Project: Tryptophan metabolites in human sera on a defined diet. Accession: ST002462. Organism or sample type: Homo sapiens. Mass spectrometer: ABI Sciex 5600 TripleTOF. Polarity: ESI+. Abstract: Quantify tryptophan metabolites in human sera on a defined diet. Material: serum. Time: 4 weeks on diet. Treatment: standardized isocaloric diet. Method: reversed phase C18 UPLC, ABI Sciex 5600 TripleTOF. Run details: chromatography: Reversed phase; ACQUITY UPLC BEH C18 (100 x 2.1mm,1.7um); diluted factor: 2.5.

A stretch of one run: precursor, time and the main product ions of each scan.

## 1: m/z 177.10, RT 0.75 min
- MID (5 to 20%): 71.03, 89.89, 116.87
- HIGH (20 to 50%): 60.03
- TOP (over 50%): 55.91, 72.90, 96.91, 176.98

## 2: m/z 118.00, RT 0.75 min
- MID (5 to 20%): 57.90, 118.06
- TOP (over 50%): 58.04

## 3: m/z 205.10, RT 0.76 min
- MID (5 to 20%): 60.05
- HIGH (20 to 50%): 128.01
- TOP (over 50%): 90.93

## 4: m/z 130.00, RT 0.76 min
- LOW (up to 5%): 67.02
- MID (5 to 20%): 130.02
- HIGH (20 to 50%): 56.02
- TOP (over 50%): 84.04

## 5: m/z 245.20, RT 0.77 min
- MID (5 to 20%): 108.91
- HIGH (20 to 50%): 108.90
- TOP (over 50%): 176.98

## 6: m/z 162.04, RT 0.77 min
- LOW (up to 5%): 59.04, 59.05
- MID (5 to 20%): 57.01
- HIGH (20 to 50%): 58.04, 60.05, 84.99, 102.04
- TOP (over 50%): 102.99, 162.04

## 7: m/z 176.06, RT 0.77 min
- MID (5 to 20%): 60.02, 117.02, 131.03
- HIGH (20 to 50%): 70.03, 176.04
- TOP (over 50%): 71.03

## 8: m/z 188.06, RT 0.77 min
- TOP (over 50%): 84.04

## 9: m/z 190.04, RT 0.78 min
- TOP (over 50%): 84.04

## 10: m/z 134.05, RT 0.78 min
- TOP (over 50%): 71.03

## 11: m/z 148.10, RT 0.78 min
- MID (5 to 20%): 57.02
- HIGH (20 to 50%): 84.04
- TOP (over 50%): 85.04

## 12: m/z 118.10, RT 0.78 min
- MID (5 to 20%): 57.90, 72.04
- TOP (over 50%): 58.03
